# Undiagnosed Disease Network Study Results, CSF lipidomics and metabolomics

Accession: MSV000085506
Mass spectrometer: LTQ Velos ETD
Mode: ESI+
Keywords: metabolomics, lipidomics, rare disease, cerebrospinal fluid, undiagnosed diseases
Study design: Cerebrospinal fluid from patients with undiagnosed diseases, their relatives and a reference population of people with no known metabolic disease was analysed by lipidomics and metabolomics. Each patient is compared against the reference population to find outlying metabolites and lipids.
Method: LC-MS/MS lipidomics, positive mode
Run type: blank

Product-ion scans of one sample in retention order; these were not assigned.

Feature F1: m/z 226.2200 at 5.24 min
m/z (Th)	rel_int
209.207	3081
208.252	8491
207.198	589
198.226	670
194.182	591
191.190	1038
182.070	464
181.225	1014
180.164	3879
171.127	473
169.198	881
167.175	10000
154.203	737
152.132	1619
141.104	4939
140.184	1246
138.109	562
58.939	533

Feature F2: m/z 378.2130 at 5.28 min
m/z (Th)	rel_int
361.208	8642
360.203	10000
342.395	1245
333.183	1393
320.273	1135
318.135	1447
315.057	1148
248.269	1984
231.035	1693
141.159	1371
137.046	1173
123.143	1979
115.054	2929
113.137	4681
111.135	1950
101.078	1652
99.109	3686
97.086	3999

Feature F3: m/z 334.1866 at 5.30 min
m/z (Th)	rel_int
317.212	10000
316.303	3142
299.202	1683
257.162	1121
171.059	2484
169.068	3105
167.066	1917
157.126	2043
153.094	898
149.060	2380
141.171	1245
139.151	928
123.100	1819
115.107	2568
113.061	3040
109.149	2328
101.004	3389
99.095	1096

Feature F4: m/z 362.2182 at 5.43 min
m/z (Th)	rel_int
345.152	10000
344.264	2166
343.426	808
327.242	1357
319.211	507
305.108	490
303.174	753
302.041	792
299.183	1338
285.165	723
157.129	1382
153.053	485
115.116	598
113.110	1205
111.051	548
101.055	905
99.021	1515
97.079	1803

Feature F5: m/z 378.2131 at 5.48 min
m/z (Th)	rel_int
378.214	10000
361.197	4009
360.347	7119
343.232	1686
342.249	794
320.370	764
319.277	802
318.176	1404
300.338	782
248.213	1145
231.189	1172
157.149	1511
137.142	815
123.115	1398
115.109	1305
113.114	1226
111.103	1101
99.117	2418

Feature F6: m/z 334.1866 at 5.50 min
m/z (Th)	rel_int
317.078	10000
316.252	3423
299.175	1505
257.027	1333
204.144	1401
171.123	5186
169.122	2371
167.103	2473
156.971	1969
149.101	3464
123.065	1392
115.135	2969
113.101	2910
111.007	1777
109.133	1750
101.090	4316
99.062	1973
97.079	3628

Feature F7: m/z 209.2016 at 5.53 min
m/z (Th)	rel_int
192.229	791
191.130	10000
182.164	2255
181.120	612
177.160	572
173.221	532
167.107	4387
152.187	1351
151.084	1428
149.077	2891
139.111	1864
135.171	875
113.089	1064

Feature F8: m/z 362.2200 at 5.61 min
m/z (Th)	rel_int
345.143	10000
344.257	2401
327.142	1709
317.064	486
303.049	489
302.213	513
299.240	490
295.221	591
232.230	528
157.091	886
155.167	463
125.113	456
123.160	704
113.104	867
111.133	617
101.113	859
99.029	1542
97.049	1393

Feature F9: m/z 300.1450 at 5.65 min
m/z (Th)	rel_int
283.155	10000
282.170	4518
264.171	647
255.076	431
254.300	1028
237.181	693
123.063	545

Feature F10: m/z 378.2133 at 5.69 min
m/z (Th)	rel_int
361.235	7935
360.293	10000
343.153	781
342.158	1396
337.247	1135
318.203	2262
315.164	1053
291.220	1063
248.187	1820
222.267	862
157.120	1773
141.115	1300
123.107	2563
121.116	747
115.147	2077
113.087	1624
99.106	2301
97.051	1449

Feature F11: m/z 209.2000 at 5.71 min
m/z (Th)	rel_int
192.191	986
191.106	10000
182.232	2491
177.122	433
167.053	2781
163.029	973
153.122	726
152.130	1207
151.108	948
148.982	4475
135.111	561
124.052	420
123.155	456
121.135	489
113.037	1053
100.137	863

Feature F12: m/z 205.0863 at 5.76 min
m/z (Th)	rel_int
198.996	421
187.207	3049
177.107	5674
163.132	5220
161.164	2065
159.053	1316
149.142	10000
147.070	1926
145.182	568

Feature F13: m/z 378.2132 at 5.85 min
m/z (Th)	rel_int
360.113	5142
352.192	4379
309.997	4237
236.257	4434
205.944	4880
141.091	5774
123.081	7354
113.060	5845
99.044	7933
97.065	10000

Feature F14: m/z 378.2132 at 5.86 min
m/z (Th)	rel_int
361.177	5975
360.155	10000
343.207	1581
337.064	1125
319.330	1185
318.154	2513
292.968	1189
290.093	1222
279.254	1115
248.175	1182
171.122	1536
141.039	1136
123.034	1634
115.127	2439
113.054	1624
111.094	1140
101.098	1437
97.024	1404

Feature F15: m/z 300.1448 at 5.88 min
m/z (Th)	rel_int
283.101	10000
282.134	4657
265.235	595
264.217	469
253.995	882
245.049	435
179.175	441

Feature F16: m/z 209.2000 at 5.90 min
m/z (Th)	rel_int
191.085	10000
182.199	1410
173.192	533
167.123	3098
166.199	406
163.117	1062
153.167	998
151.145	660
149.113	2766
139.153	2363
135.149	419
133.134	442
124.152	464
113.078	477

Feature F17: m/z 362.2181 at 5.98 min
m/z (Th)	rel_int
345.183	10000
343.759	1003
327.206	2223
317.142	641
303.129	934
302.262	1436
287.172	641
260.155	898
232.155	836
181.049	726
157.158	1296
141.134	646
123.085	1132
113.119	1084
111.134	1148
101.101	679
99.080	1738
97.096	1376

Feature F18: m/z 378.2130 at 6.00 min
m/z (Th)	rel_int
371.923	4236
360.115	6429
331.952	4177
314.944	5182
310.102	4022
219.248	4690
205.077	3946
141.092	9591
125.136	3872
123.081	6384
115.075	7931
113.060	8906
109.975	4030
104.862	4411
101.060	5271
99.044	10000
97.065	8562

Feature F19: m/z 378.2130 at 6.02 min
m/z (Th)	rel_int
361.227	6585
360.255	10000
343.163	3299
342.365	1172
337.155	1858
320.268	1411
318.201	2200
248.210	1241
181.147	891
171.076	878
141.160	1739
139.137	985
123.104	2762
115.137	1868
113.084	2448
111.143	1343
101.111	1017
99.018	5166

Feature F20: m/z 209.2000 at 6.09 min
m/z (Th)	rel_int
191.132	10000
182.216	2837
181.172	804
176.999	431
167.128	4624
163.214	1211
153.150	773
152.152	1896
151.159	956
149.078	3467
139.168	2710
135.177	679
123.162	547
121.129	767
113.087	583
109.142	428

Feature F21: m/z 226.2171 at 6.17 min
m/z (Th)	rel_int
209.185	1944
208.146	8432
198.193	750
190.174	635
184.135	550
180.162	1555
166.082	5031
154.075	552
152.193	638
150.081	1952
143.094	766
141.136	6262
124.136	784
123.117	1832
122.101	585
100.094	10000
86.111	8814
83.082	666

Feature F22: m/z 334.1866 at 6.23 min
m/z (Th)	rel_int
317.123	10000
316.227	2032
299.132	1846
275.110	1015
204.116	1390
171.069	3096
169.127	4187
167.144	1703
157.117	1250
149.052	1895
141.155	983
123.107	1760
115.045	1930
113.037	2296
111.121	1724
109.079	2336
101.050	2832
99.031	1968

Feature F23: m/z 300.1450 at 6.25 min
m/z (Th)	rel_int
283.121	10000
282.170	3281
265.245	654
254.099	788
244.112	482
240.109	541
223.123	478

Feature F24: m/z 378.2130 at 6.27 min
m/z (Th)	rel_int
361.199	6184
360.204	10000
343.267	2132
342.250	2350
337.182	1117
321.205	1364
320.287	1100
318.289	2062
315.121	1047
195.072	2119
157.024	2263
141.051	1802
137.182	1199
123.053	1606
115.125	2503
113.143	2280
111.139	1295
97.113	2013

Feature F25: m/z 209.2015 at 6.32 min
m/z (Th)	rel_int
191.115	10000
181.229	651
177.129	497
173.174	582
167.129	3323
166.215	818
151.137	972
149.030	3604
123.150	424

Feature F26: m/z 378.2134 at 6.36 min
m/z (Th)	rel_int
360.209	5308
360.121	6892
341.717	5200
291.921	4740
283.743	4507
280.059	5789
245.290	4840
237.214	4952
201.789	5166
142.099	6391
137.100	4211
130.019	5547
123.081	7811
115.076	5405
113.060	7745
110.897	4888
99.044	10000
97.065	9486

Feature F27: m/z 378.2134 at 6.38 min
m/z (Th)	rel_int
361.199	6535
360.189	10000
343.276	2180
335.031	1051
334.111	969
321.187	913
320.278	1141
318.104	3048
297.093	1010
248.161	1713
246.154	935
141.082	1349
123.131	1444
114.966	1709
111.087	1710
99.136	1831
97.106	1214
95.083	1648

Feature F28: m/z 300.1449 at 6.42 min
m/z (Th)	rel_int
283.094	10000
282.146	3001
265.086	528
264.193	682
254.268	1035
241.127	483
240.179	1063
225.249	404
212.122	716

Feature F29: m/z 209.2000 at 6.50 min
m/z (Th)	rel_int
209.202	4927
191.116	10000
182.198	3301
177.218	449
173.155	589
167.202	3240
163.143	561
151.044	1598
149.039	4421
139.107	1346
135.074	663

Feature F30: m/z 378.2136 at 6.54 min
m/z (Th)	rel_int
360.240	6715
360.114	9305
323.398	4791
280.061	7987
265.802	5259
262.147	5379
262.047	7123
217.196	5280
174.944	5875
151.065	5571
141.093	8051
123.081	10000
118.040	6453
115.075	8143
101.060	8207
99.044	9546
97.864	4887
97.065	9787

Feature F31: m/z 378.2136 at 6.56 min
m/z (Th)	rel_int
361.220	5765
360.232	10000
343.310	1993
337.127	2152
336.195	1582
333.760	1302
320.096	1282
319.259	1614
318.067	3480
248.184	1317
195.232	1530
183.186	1162
157.147	1087
123.077	1906
115.069	1644
113.112	1814
99.126	2383
95.111	1174

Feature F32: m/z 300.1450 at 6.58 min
m/z (Th)	rel_int
283.109	10000
282.177	4353
264.206	1408
242.257	443
241.282	576
240.196	2161
237.143	755
168.087	491

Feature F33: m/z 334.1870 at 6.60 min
m/z (Th)	rel_int
317.123	10000
316.206	5073
299.269	1489
271.066	1444
267.246	1310
204.204	1305
171.137	3960
169.111	3394
167.110	1826
157.104	2454
149.073	2585
141.076	2089
115.086	3542
113.109	2676
111.072	1609
101.101	6240
99.129	2205
97.016	3398

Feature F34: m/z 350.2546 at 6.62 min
m/z (Th)	rel_int
333.144	565
332.222	991
218.142	9126
171.088	10000
144.069	616
143.032	567

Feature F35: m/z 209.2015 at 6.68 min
m/z (Th)	rel_int
192.197	753
191.144	10000
182.185	3083
167.048	4128
163.188	977
151.190	628
149.039	3616
139.122	1708
135.160	485
113.111	560
100.079	898

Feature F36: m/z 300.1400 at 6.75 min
m/z (Th)	rel_int
283.146	10000
282.287	5431
268.191	530
265.119	494
240.157	814
237.240	867
214.956	447
210.185	532
140.173	519
106.033	419

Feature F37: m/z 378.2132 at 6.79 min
m/z (Th)	rel_int
361.255	5393
360.296	10000
346.090	937
343.179	1784
337.163	1483
320.233	2121
318.216	1176
293.007	1003
290.174	1006
195.196	1409
157.118	1537
155.168	1164
141.099	1670
123.158	2658
113.146	2363
111.102	1719
101.094	1722
95.134	1280

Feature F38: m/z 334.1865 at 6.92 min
m/z (Th)	rel_int
317.197	10000
316.239	2732
299.253	1774
274.321	997
271.211	1053
267.279	966
257.239	1028
171.084	3784
169.062	2605
167.147	1722
157.152	1575
155.109	1114
149.105	1833
123.154	1041
115.119	2917
113.094	2278
109.117	1893
97.055	3635

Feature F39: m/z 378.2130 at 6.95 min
m/z (Th)	rel_int
360.269	3681
360.115	4625
300.305	3712
262.049	5968
219.913	4560
210.166	4644
208.009	4092
206.793	4659
141.091	8979
123.080	5300
99.044	7207
97.064	10000

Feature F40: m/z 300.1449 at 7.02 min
m/z (Th)	rel_int
283.135	10000
282.182	4383
255.221	799
254.068	518
240.165	587
237.164	495
211.115	782
200.217	528

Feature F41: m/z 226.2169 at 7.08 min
m/z (Th)	rel_int
209.238	2104
208.145	7555
184.233	671
180.110	1050
167.140	9788
166.137	5151
155.083	476
154.073	636
152.128	502
150.165	1646
141.114	6185
136.116	895
127.132	466
126.099	693
123.112	2914
100.089	9546
86.105	10000
83.018	694

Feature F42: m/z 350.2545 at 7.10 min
m/z (Th)	rel_int
350.252	2042
332.244	679
218.182	9219
171.094	10000
144.105	482
143.037	509
115.131	415

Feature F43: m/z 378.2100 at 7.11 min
m/z (Th)	rel_int
360.288	4702
341.299	2571
270.192	2888
262.045	3119
260.215	2907
152.899	2822
139.073	2980
138.897	2533
128.834	2382
123.081	4168
115.076	4372
113.059	3204
99.868	2883
99.044	10000
97.065	6647

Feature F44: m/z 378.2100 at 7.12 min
m/z (Th)	rel_int
378.210	10000
361.257	4727
360.205	8242
343.155	1982
337.228	2253
319.218	991
318.093	2930
248.184	975
231.094	1047
195.217	2969
157.064	1324
141.180	1024
123.141	2030
115.067	1357
112.955	1517
111.110	1207
109.001	1218
101.128	1252

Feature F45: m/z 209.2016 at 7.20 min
m/z (Th)	rel_int
192.179	951
191.090	10000
181.024	663
177.209	437
173.093	637
167.108	3276
163.161	1183
153.111	1221
152.174	1600
150.978	1011
149.007	5146
139.095	3340
135.160	625

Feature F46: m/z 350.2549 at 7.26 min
m/z (Th)	rel_int
333.154	442
332.248	590
218.123	8921
171.113	10000
144.117	629
143.059	546
115.133	415

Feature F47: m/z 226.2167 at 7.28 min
m/z (Th)	rel_int
209.240	1194
208.167	6047
193.875	545
190.216	406
184.159	1027
180.223	942
167.134	5860
166.137	3381
150.179	1922
143.080	470
138.067	444
100.099	10000
72.085	676

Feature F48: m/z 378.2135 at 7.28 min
m/z (Th)	rel_int
374.793	4745
360.191	4149
322.071	3864
262.048	8985
247.304	3923
217.801	3899
151.832	3821
136.083	6015
123.081	5242
123.019	3982
114.104	4108
113.060	5967
99.044	10000
97.898	4734
97.065	9189

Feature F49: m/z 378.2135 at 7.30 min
m/z (Th)	rel_int
361.174	10000
360.229	8718
343.174	3476
337.191	2738
334.198	1670
319.110	2622
318.156	4712
293.085	2494
248.202	2634
231.195	1441
196.142	1606
195.197	2107
157.119	3123
141.065	1858
115.149	2057
113.116	3005
99.127	3492
97.103	2839

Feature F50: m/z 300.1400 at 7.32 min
m/z (Th)	rel_int
283.188	10000
282.232	3544
268.255	474
264.283	1018
258.045	564
256.066	482
255.205	547
254.290	646
241.120	841
240.097	1223
237.212	643
212.180	437
180.178	453

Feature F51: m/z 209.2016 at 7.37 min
m/z (Th)	rel_int
192.165	1566
191.082	10000
182.160	5229
181.052	417
177.115	463
167.170	3096
163.202	837
153.184	983
152.167	1543
151.176	1774
149.008	3867
139.162	2861
123.073	417
121.153	689
113.066	634

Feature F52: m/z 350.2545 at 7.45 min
m/z (Th)	rel_int
218.157	9185
171.081	10000
143.065	676

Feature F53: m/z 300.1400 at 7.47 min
m/z (Th)	rel_int
283.177	10000
282.240	5063
265.157	560
264.297	449
258.269	628
242.157	702
241.118	1237
240.223	684
212.247	667
169.172	605
168.070	410

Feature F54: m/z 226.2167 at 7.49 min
m/z (Th)	rel_int
209.203	1661
208.253	4600
194.249	443
190.068	420
184.216	423
180.191	522
168.212	2538
166.141	4163
165.176	662
154.136	415
86.095	10000
72.065	650

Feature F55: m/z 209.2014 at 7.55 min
m/z (Th)	rel_int
192.179	1501
191.107	10000
182.216	5078
181.152	618
167.056	3860
166.169	826
165.171	462
163.095	943
153.149	1038
152.163	1520
151.133	1130
149.076	5312
139.121	3215
135.173	717
125.069	444
121.152	575
113.105	490

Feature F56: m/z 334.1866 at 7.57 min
m/z (Th)	rel_int
317.111	10000
316.260	5198
299.137	1812
274.216	1379
257.116	1478
171.079	4830
169.083	3615
167.142	2698
157.152	2044
155.067	1662
149.054	2264
141.059	1646
123.071	1743
115.109	3579
113.122	3286
111.105	1348
109.142	2193
101.105	3998

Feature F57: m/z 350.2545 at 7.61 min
m/z (Th)	rel_int
332.264	713
218.146	9277
171.085	10000
144.084	683
143.099	652

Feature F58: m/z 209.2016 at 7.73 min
m/z (Th)	rel_int
192.163	1084
191.185	10000
177.134	507
173.082	731
167.069	5225
165.098	691
163.119	1421
153.147	1630
152.173	2311
151.149	1633
149.145	4600
139.119	2771
137.175	665
124.131	748
121.031	775

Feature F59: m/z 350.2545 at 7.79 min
m/z (Th)	rel_int
333.164	402
332.281	549
218.085	9512
171.068	10000
144.153	579
143.050	604

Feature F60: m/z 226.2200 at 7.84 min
m/z (Th)	rel_int
209.178	2276
208.107	6773
198.192	524
184.965	772
184.160	1496
180.206	1177
169.200	874
168.195	3716
167.135	10000
166.188	5882
155.144	548
141.153	4695
138.106	531
127.171	684

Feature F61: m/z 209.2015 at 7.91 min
m/z (Th)	rel_int
191.070	10000
173.172	536
167.062	5562
163.150	1362
153.163	1562
152.199	1753
151.145	1071
149.126	4895
139.142	2676
135.064	622
124.127	515
113.101	516
109.139	403
100.136	1451

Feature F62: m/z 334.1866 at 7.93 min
m/z (Th)	rel_int
317.173	10000
316.150	3918
299.073	2379
273.947	1622
257.215	1395
171.119	2959
169.043	2639
167.134	1383
157.083	1132
155.104	994
149.082	2661
130.980	1221
123.074	2290
115.090	3594
113.053	2673
111.048	1573
99.097	2145
97.094	2947

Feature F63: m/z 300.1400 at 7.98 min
m/z (Th)	rel_int
283.170	10000
282.229	5404
265.216	664
241.135	1643
240.285	608
211.186	429
122.961	417

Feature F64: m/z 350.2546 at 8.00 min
m/z (Th)	rel_int
350.251	1866
332.393	426
218.132	9014
171.106	10000
144.139	481
143.012	588

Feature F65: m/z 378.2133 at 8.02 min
m/z (Th)	rel_int
378.217	10000
361.192	4431
360.212	7939
343.141	1761
337.234	1036
320.158	1427
319.070	1448
318.238	1237
317.348	991
248.177	1394
196.245	916
195.115	2644
157.199	922
141.126	1140
111.112	1313
101.061	980
99.081	979
97.131	1671

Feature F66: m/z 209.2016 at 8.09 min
m/z (Th)	rel_int
209.200	4990
192.179	1230
191.035	10000
182.207	4678
167.139	3418
153.143	1715
151.173	1113
149.102	4966
139.064	2330
135.126	792
124.166	488

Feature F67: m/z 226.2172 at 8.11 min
m/z (Th)	rel_int
226.217	10000
209.122	1622
208.172	4280
198.173	644
182.200	307
180.217	551
167.141	7583
166.197	6606
155.078	319
143.119	374
141.182	4768
140.055	525
138.164	603
86.121	6187

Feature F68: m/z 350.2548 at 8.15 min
m/z (Th)	rel_int
332.262	602
218.134	10000
171.113	9761
144.104	500
143.087	680

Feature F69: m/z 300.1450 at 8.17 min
m/z (Th)	rel_int
283.189	10000
282.145	2490
268.173	673
264.164	463
255.182	686
254.154	802
241.985	644
241.036	428
239.984	1343
226.267	469
214.903	420

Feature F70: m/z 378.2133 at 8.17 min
m/z (Th)	rel_int
342.822	5053
261.807	5898
178.844	4305
178.835	4159
152.950	4777
142.100	5831
123.081	7686
115.075	6483
104.124	5312
99.044	10000
95.867	4488

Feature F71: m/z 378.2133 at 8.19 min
m/z (Th)	rel_int
361.103	10000
360.216	7649
343.299	2466
342.204	2818
319.232	5145
318.107	4053
303.787	1975
297.039	1784
293.073	1613
248.086	2029
157.123	1978
141.128	1919
123.125	2692
115.023	2456
113.073	2856
111.107	2777
101.002	1896
99.035	3380

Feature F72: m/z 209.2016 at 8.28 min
m/z (Th)	rel_int
192.223	1436
191.111	10000
181.145	409
177.037	640
167.099	3687
163.111	1234
152.111	2087
151.149	1203
149.119	4316
139.078	2303
135.143	671
113.115	635

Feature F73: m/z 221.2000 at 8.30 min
m/z (Th)	rel_int
204.121	1249
203.191	10000
193.151	1713
179.100	1141
175.211	1487
165.122	1021
162.188	830
161.181	908
151.132	544
147.080	591
125.127	834
113.118	734

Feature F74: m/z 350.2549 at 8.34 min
m/z (Th)	rel_int
332.223	496
218.102	9092
171.095	10000
144.106	628
143.167	592
